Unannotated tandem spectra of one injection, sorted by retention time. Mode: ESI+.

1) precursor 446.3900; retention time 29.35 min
105.8715 23
111.1179 25
190.1072 87
192.8491 20
226.1857 22
283.2620 48
317.1749 100
329.3603 67
360.0292 97
428.4026 34
430.1938 23

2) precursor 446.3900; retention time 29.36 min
190.1203 6
226.2781 12
300.7400 6
301.3763 7
315.3132 5
317.3174 14
320.2611 12
342.2838 6
371.4049 4
373.3383 47
387.4724 5
388.4229 9
390.4255 14
401.4056 12
411.4705 10
428.5009 59
429.4331 57
430.2379 100

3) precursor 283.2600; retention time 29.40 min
111.1496 23
125.1499 14
129.0980 19
137.1777 12
141.1529 11
149.1691 6
151.1993 12
157.1688 46
185.2254 100
228.0527 10

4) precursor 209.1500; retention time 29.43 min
81.0897 5
107.0886 5
111.1358 5
125.1149 4
131.1019 3
149.1586 21
151.1900 3
152.1537 5
166.1798 4
167.1227 6
173.2156 62
191.1720 100
192.2031 12

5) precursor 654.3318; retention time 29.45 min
542.5983 13
569.5341 17
576.6581 9
582.5029 8
591.6671 15
594.4137 23
596.5936 29
597.5507 7
598.5746 28
608.5153 14
609.6887 15
619.7377 10
622.1549 7
623.0572 9
635.9164 12
636.8514 40
637.6710 100
645.9963 10

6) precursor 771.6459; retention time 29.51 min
471.6726 12
630.7485 23
641.5869 13
670.8344 15
673.8235 21
686.5701 39
687.4456 17
711.8035 29
712.7527 24
713.7871 13
714.7069 14
726.6917 25
735.4691 13
736.8032 16
739.5397 17
741.3760 13
753.7529 100
754.7064 44

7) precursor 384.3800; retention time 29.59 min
103.1361 20
255.1204 3
299.3174 3
303.3398 3
311.8643 4
325.3037 5
329.3310 2
337.2810 45
342.2282 8
367.3791 100
368.2291 6

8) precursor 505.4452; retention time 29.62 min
281.3008 27
351.4357 4
393.4572 100
394.2675 3
488.5356 2

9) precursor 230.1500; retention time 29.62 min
91.0204 32
95.0862 50
96.9239 26
97.1015 35
125.0426 32
149.1319 58
167.1436 68
170.1180 100
170.1377 59
177.1549 62
195.1678 35

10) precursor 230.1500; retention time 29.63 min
131.9628 12
141.1330 36
142.0476 33
146.0864 12
147.0845 36
150.0833 8
157.1733 34
173.0136 18
175.2068 100
177.9283 46
202.2527 36
211.1832 87
214.0986 81

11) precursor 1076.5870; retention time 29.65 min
309.7415 23
325.3777 10
569.6045 9
625.7068 12
741.4991 20
759.7435 34
775.5980 23
792.5458 14
856.6396 9
909.9160 64
985.8076 22
989.8193 21
991.8153 40
1029.6493 10
1035.1274 10
1041.7981 46
1059.1641 45
1059.9384 100

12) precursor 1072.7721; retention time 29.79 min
99.0442 2
109.1015 3
135.1170 3
181.1222 2
199.1329 13
213.1486 47
225.1485 14
309.2793 100

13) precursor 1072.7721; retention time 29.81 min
225.2824 6
291.2904 2
309.3463 100
310.1784 5
331.3853 3
335.4095 5
353.3461 10
441.4713 6
485.4534 4
987.8678 3
992.0540 3
1009.0190 7
1014.7460 2
1023.0435 4
1023.9612 37
1035.0040 3
1041.0121 3
1055.1967 5

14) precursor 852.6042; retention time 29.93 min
199.1685 58
199.7757 5
227.2798 100
459.4593 5
487.4820 4
531.5013 3
793.0876 2
818.7628 2
834.1239 2
834.8595 9
835.7899 39

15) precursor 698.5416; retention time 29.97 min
443.5091 2
600.8373 4
610.5907 2
611.6723 5
680.7976 10
681.7122 100

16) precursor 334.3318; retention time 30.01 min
95.1229 4
165.2094 4
170.0867 3
191.2356 2
208.2652 3
210.2238 6
224.2587 9
226.2703 5
238.2433 7
252.2875 5
278.3013 10
316.3426 25
317.3623 100
318.2870 4

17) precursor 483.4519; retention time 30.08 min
227.2779 7
255.3029 11
383.6531 4
385.3377 5
395.4827 5
398.2741 5
399.3170 7
409.4387 4
423.3841 15
424.3456 9
426.7755 6
427.4065 14
437.6935 11
438.7014 8
447.4312 9
465.4253 100
466.4692 49
475.5186 7

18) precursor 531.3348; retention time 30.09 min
309.1614 18
345.1248 2
361.2663 3
377.3007 2
401.1848 5
418.2929 8
419.1995 8
419.2967 3
441.2556 10
443.2337 7
446.3606 6
457.2509 2
475.2609 100

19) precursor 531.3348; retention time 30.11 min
418.5045 4
441.4737 5
446.5248 7
471.4689 3
473.5242 2
475.3990 100
476.3199 3
495.4852 3
512.6654 3
513.5951 15

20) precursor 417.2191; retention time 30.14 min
305.1578 6
319.2057 7
361.2525 100
362.3012 3
363.2882 12
375.2970 9
398.3327 2
399.4738 7

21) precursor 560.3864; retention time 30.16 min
419.5105 13
441.4286 8
473.4645 99
475.3466 20
479.7137 9
497.4137 31
501.7520 9
502.6808 22
515.5410 16
516.5292 32
517.4882 17
523.8715 10
524.7028 9
539.7697 8
541.7733 40
542.6380 100
543.5497 92
552.1330 11

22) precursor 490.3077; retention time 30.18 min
399.4846 3
402.4417 3
405.3656 5
416.5096 6
427.5197 14
430.3739 6
433.5036 2
434.5224 15
444.8291 4
445.5117 4
446.2794 2
454.4040 6
455.4718 10
471.7438 9
472.5057 100
473.4715 41
474.3743 4
480.9583 3

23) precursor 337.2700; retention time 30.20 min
121.1590 21
123.1608 100
125.1391 48
139.1599 22
141.1786 17
153.1127 26
165.1689 69
167.0495 31
169.1973 30
175.2175 21
223.2061 33
235.2693 69
239.2803 87
263.2839 42
277.3027 48
281.2184 76
295.3002 42
320.2949 60

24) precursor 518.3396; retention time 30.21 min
361.1568 14
417.2191 100
473.2821 60

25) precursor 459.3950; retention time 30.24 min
239.1882 6
291.3036 11
332.2560 8
333.3725 20
341.3344 5
375.3440 6
385.2706 7
386.4289 6
395.4626 5
396.4099 7
399.4480 24
401.4464 9
403.3020 100
415.3872 14
417.4228 6
423.4592 10
441.4635 79
442.4126 57

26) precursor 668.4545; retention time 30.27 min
195.1628 12
196.2246 100
196.8993 13
583.5282 6
605.6924 2
609.7781 2
610.6840 15
612.5345 4
650.0739 4
650.7106 14
651.6345 5

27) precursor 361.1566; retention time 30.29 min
101.0921 13
119.1397 22
137.1329 27
263.2337 9
305.2652 100
306.3096 4
307.2796 10
319.3373 10
342.4052 3

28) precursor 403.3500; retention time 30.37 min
216.7701 5
217.0507 5
248.0401 6
258.8807 5
371.7181 5
383.3315 6
385.3378 89
392.8717 5
403.3483 100

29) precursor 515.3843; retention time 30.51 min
339.3903 6
350.3819 6
384.6748 7
417.4852 6
430.3469 11
431.4621 8
441.4884 5
455.5485 23
457.6670 16
459.4972 36
471.7235 8
472.5528 5
473.5163 10
479.6910 14
497.6810 100
498.5842 33
499.7598 6
504.9181 5

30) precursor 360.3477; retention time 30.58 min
115.1288 100
127.1220 4
133.1205 3
143.1375 3
171.2142 3
191.2466 17
192.1251 6
193.2408 3
220.2641 3
263.3257 7
298.3436 3
303.3667 3
305.2317 37
307.2998 6
315.2437 3
319.2884 3
325.3383 4
344.1138 5

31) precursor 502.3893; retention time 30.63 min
281.2277 5
292.2930 13
331.2824 12
407.4365 6
417.3680 5
439.5064 7
442.3704 18
444.4489 5
445.4548 10
446.4223 17
456.8573 11
457.4847 69
459.5168 5
466.4993 7
467.5652 13
470.3789 6
485.4843 100
493.9684 11

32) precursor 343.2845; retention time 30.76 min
111.1489 19
119.0678 36
167.1541 7
195.1653 5
199.1662 2
217.2505 5
219.2421 3
231.2655 100
243.3003 6
282.9320 4
285.2981 2
299.2330 3
323.6830 3
324.6851 6
325.3996 48
326.3010 6

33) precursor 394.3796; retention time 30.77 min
95.1058 100
97.1266 72
125.1351 97
127.1192 22
149.1729 30
153.1892 32
177.2206 23
179.2299 88
221.2736 27
237.2956 11
251.2666 24
261.3050 16
339.3917 22
360.1430 19
378.4417 19

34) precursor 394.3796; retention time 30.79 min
123.1605 3
124.1416 5
142.1651 3
152.1462 11
154.1816 4
192.1712 3
279.2817 3
304.7639 4
307.3048 3
309.2059 3
335.3584 7
339.3400 3
349.4279 6
359.4405 3
362.3971 7
376.4409 100
377.3923 63
385.6641 3

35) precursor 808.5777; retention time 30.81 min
228.2197 7
331.4042 2
359.4375 3
459.4687 8
487.5636 7
503.5537 2
531.5312 3
593.6526 2
609.5865 3
623.7003 3
625.6921 4
637.6924 2
721.7374 3
749.6637 28
790.7638 16
791.8101 100

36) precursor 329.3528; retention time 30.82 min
129.1655 4
135.0540 8
175.1270 13
189.2370 7
193.2346 4
201.2269 8
217.1254 26
219.2399 4
231.2864 9
245.0989 14
251.1597 24
253.1743 36
266.3313 4
273.2202 100
273.8801 4
283.2956 7
284.1078 5
302.3102 10

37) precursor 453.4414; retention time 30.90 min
191.2334 25
193.2318 4
233.2224 37
339.3148 7
341.7351 5
353.3421 6
369.3204 9
379.4455 6
383.4682 6
392.3857 10
393.4829 14
395.7141 17
396.9060 12
407.4639 5
417.7005 10
434.9001 12
435.5252 100
436.5060 49

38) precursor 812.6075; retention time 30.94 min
184.1816 2
199.2535 67
208.0582 11
227.2833 100
228.1658 4
271.3391 4
359.3602 6
605.8020 12
627.8137 8
714.8405 6
725.7172 11
728.2325 2
753.6200 13
754.8007 2
794.7207 7
795.7687 11

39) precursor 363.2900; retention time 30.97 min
121.1403 5
163.0665 5
177.2059 5
205.2473 11
243.2467 4
247.2550 100
249.2999 11
266.2936 3
297.6755 4
303.1455 8
307.3692 24
327.3540 4

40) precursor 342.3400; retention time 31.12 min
83.0837 44
97.0929 20
123.1531 29
171.1894 20
180.1935 34
227.2033 31
242.7529 47
276.2835 25
287.2820 35
301.3608 100
306.3764 81
309.9069 32
315.1542 41
327.1616 43

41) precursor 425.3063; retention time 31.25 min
135.0807 2
197.1149 3
267.2314 3
271.1696 5
271.2058 18
283.1694 14
284.2950 3
296.3308 2
299.2369 16
313.1796 5
323.2369 38
324.2902 9
325.2939 2
327.2319 25
339.2314 3
341.2473 11
369.2425 12
425.3050 100

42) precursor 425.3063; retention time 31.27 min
257.2841 5
271.2816 100
283.2516 13
284.3240 5
285.2899 4
303.3311 6
313.2980 12
323.3226 66
324.3918 11
327.3185 26
339.3976 9
341.3547 8
365.3978 16
367.4516 7
369.3520 41
406.4808 10
407.4626 45
408.4917 9

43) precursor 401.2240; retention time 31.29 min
247.2774 2
275.3340 2
289.1982 4
311.3250 4
343.4256 2
345.2803 100
346.3070 2
356.4422 4
383.4443 34
384.4007 6

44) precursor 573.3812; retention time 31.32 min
202.2038 31
203.2124 26
220.2288 16
458.6978 10
461.5060 83
474.5312 13
488.0904 12
499.5438 11
513.4639 19
515.0387 15
517.5411 17
527.6142 10
528.6146 12
529.5770 17
554.8834 36
555.6956 100
556.6687 36
565.0956 11

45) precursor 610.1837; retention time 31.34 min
149.0449 20
167.0555 7
221.0842 27
225.0428 3
239.0947 18
281.0511 14
285.0097 36
299.0619 24
311.2943 5
344.9761 7
355.0700 100
400.9848 12
415.0363 9
418.9954 10
489.0546 3
525.3872 2

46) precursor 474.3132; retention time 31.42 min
362.3964 8
418.4434 100
419.4673 3
457.4595 77
458.1574 5

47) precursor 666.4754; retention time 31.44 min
138.1653 13
153.2006 2
210.2033 100
210.8340 6
551.7343 3
581.4738 4
603.7014 3
606.6210 2
608.8039 2
610.7072 3
647.9888 2
648.6434 6
649.5327 5

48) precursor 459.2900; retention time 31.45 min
149.0599 3
339.2896 2
346.1656 2
347.1416 6
402.2276 32
403.2319 100
441.2558 8

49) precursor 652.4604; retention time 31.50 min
195.1243 100
320.3310 10
547.5499 91
565.5948 45
567.4507 27
571.7507 10
578.5456 13
589.5955 22
590.4318 12
592.6136 23
593.5063 14
594.7098 34
596.6796 35
609.4729 11
616.8749 10
617.5605 10
634.5568 90
635.7064 68

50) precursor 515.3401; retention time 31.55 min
347.1389 4
385.1906 3
403.2035 19
441.2554 34
459.2657 100
497.3206 4

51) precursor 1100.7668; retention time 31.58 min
271.3311 15
315.3736 10
359.4240 42
375.4471 6
403.2968 9
487.4330 17
529.6075 5
531.5775 8
557.5779 6
575.5212 16
601.7481 7
619.6281 13
663.5470 6
707.7874 9
857.7538 24
901.9490 10
1082.8663 16
1084.0172 100

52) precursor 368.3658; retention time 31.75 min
109.1169 22
125.1653 17
140.8265 11
210.2520 11
225.7534 14
227.8095 12
283.3445 33
285.8357 11
307.3178 15
327.2395 28
341.7320 100

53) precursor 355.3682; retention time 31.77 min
99.0891 19
103.0925 100
140.9398 7
171.0620 7
175.1841 67
176.1905 47
229.2501 39
243.2678 28
251.2549 11
253.3143 8
255.2973 15
267.2990 27
268.2414 9
271.3211 21
279.3027 8
311.3280 7
313.2288 25
323.3246 12

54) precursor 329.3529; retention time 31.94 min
121.1364 6
161.1740 8
201.9247 6
224.2014 5
245.2801 30
251.2148 33
253.2327 100
255.1727 22
266.2525 9
269.3323 9
270.0470 5
271.7336 9
283.2261 7
293.3116 7
298.7874 22
305.9374 6

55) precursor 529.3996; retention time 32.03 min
441.5000 8
444.3851 11
445.4283 7
457.4579 7
466.4409 7
469.3698 13
471.2901 15
472.3026 6
473.3367 32
477.0226 6
480.0619 6
482.6736 7
487.4140 10
488.5332 6
493.3475 6
494.4267 11
511.4929 100
512.3643 43

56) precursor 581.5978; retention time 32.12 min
171.1773 8
299.0408 100
357.0023 3
463.5482 4
497.3546 5
507.4789 14
518.5031 5
519.2648 3
520.4848 3
521.5717 9
523.6443 7
525.4874 18
526.5028 3
537.6302 4
562.8956 6
563.6489 27
564.6080 14
565.4556 4

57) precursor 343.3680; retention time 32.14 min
97.1119 15
119.0970 14
123.1340 19
138.1662 13
167.8430 13
189.1911 23
191.1314 14
243.2716 100
247.2653 34
267.2156 14
270.2895 12
273.3050 62
282.0206 24
288.1852 16
288.9161 16
312.8023 26

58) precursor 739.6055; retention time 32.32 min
323.2792 8
399.4558 29
457.2892 12
598.2246 8
623.6499 8
639.5221 8
641.6594 18
647.8118 11
654.4595 20
655.5530 15
665.7583 35
679.6025 33
680.6434 12
681.6514 12
682.6235 11
721.6907 100
722.6696 18
730.6843 22

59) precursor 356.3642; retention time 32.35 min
115.0610 3
133.0460 2
149.1941 2
185.1553 3
189.1579 4
195.2032 3
217.2469 3
227.2634 4
231.2627 100
245.2472 9
247.2392 2
259.3206 6
297.3486 8
301.3049 7
312.2630 4
338.7388 6
339.4062 63
340.4106 19

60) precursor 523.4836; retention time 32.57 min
239.0336 6
312.3737 5
463.4843 8
465.5372 10
467.5014 3
476.6674 4
479.5196 3
485.5298 6
487.4994 9
488.4649 2
505.4131 54
506.5493 100
507.3723 2

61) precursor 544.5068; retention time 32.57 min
140.1434 31
293.2450 3
319.2604 1
405.3698 18
431.3853 7
432.3806 17
544.5062 100

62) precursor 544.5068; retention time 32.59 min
140.1304 42
293.3423 29
406.4982 14
433.5162 62
463.5188 16
480.7814 11
481.5445 31
484.4161 15
485.4546 19
486.4592 28
487.2911 13
488.4433 42
499.0208 10
499.6775 23
508.6807 19
509.4919 16
526.6671 100
527.5064 66

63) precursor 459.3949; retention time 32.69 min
175.1019 40
181.0739 5
333.4141 10
375.3964 6
396.3237 7
399.4373 12
400.3744 10
401.3940 21
402.4068 10
403.3801 91
413.4872 10
414.4114 6
415.4054 8
423.4460 8
424.5229 8
441.5241 100
442.4061 54
443.4363 5

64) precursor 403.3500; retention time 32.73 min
175.2051 3
176.1994 3
216.2190 2
230.2709 2
248.2900 2
254.2844 3
257.2901 2
258.3044 3
272.3394 4
276.3132 2
342.4174 3
366.4411 60
367.4019 9
384.4298 100
385.3949 14

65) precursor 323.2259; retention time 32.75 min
113.1381 33
135.1659 18
155.1084 43
185.1088 22
207.2636 19
211.0624 34
301.1911 19
304.6980 65
306.6944 100
314.6681 22

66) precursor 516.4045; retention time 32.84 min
227.2870 8
345.2968 9
399.3837 3
404.4344 15
442.5206 7
453.5027 6
456.4131 9
457.4710 4
458.5207 8
459.4575 22
460.4076 100
461.3151 6
471.4218 96
472.5358 5
481.4594 6
497.7780 7
499.5574 21
507.5485 15

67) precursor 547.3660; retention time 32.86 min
407.4381 6
469.7838 4
487.4632 12
489.4876 18
490.5477 8
491.5523 8
501.6557 5
502.5355 6
503.4766 5
511.6249 6
512.5741 4
515.6034 27
517.6030 4
519.5720 4
528.6619 19
529.5928 100
530.5068 30
539.0923 5

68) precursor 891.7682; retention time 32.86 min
95.0375 6
119.9288 6
184.0734 100
185.0767 12
190.1660 7
207.9982 10
249.2082 5
349.2591 7
463.2234 7
491.2415 37
524.2932 6
566.8029 7
574.5374 7
584.1684 7
624.0099 7
649.8731 5
691.2548 6
804.5571 68

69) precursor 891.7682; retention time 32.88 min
323.3593 5
491.4541 6
606.7241 8
607.6406 100
608.3385 6
749.6522 7
750.6573 5
759.7689 5
771.7568 5
804.8297 35
832.8362 5
847.8014 4
855.9158 6
857.8438 8
859.7549 5
873.7657 53
874.6727 9
891.7653 28

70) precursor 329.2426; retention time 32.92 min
149.1747 21
183.2314 36
186.1034 13
189.1755 49
191.2251 13
199.2294 16
199.9552 15
205.1653 17
219.2725 39
243.2691 16
250.9695 90
253.1190 100
269.3198 47
273.3087 100
274.1739 18
283.3484 26
300.1520 25
312.3167 61

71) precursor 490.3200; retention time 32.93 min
223.9771 6
321.1253 15
322.1287 23
377.1880 39
378.1909 100
433.2501 5
434.2538 26
490.3156 7

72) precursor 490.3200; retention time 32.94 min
377.3773 4
378.3628 7
433.4572 26
434.4917 100
473.5507 19

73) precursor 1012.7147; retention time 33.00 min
227.2561 100
227.9719 12
271.3065 3
359.3719 5
487.5017 3
531.4823 4
769.7388 2
995.1313 3
995.9597 19

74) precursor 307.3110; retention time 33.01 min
121.0590 28
138.1580 100
155.1228 33
190.1458 22
192.8296 36
225.2564 28
236.1621 35
265.7123 25
271.2895 42
304.3454 20

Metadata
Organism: Homo sapiens
Instrument: LTQ Orbitrap Velos
Treatment: icMERS-CoV infection
Material: primary human airway epithelial cells
Method: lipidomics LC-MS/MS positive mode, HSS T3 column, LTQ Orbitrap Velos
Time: 36 h
Dataset: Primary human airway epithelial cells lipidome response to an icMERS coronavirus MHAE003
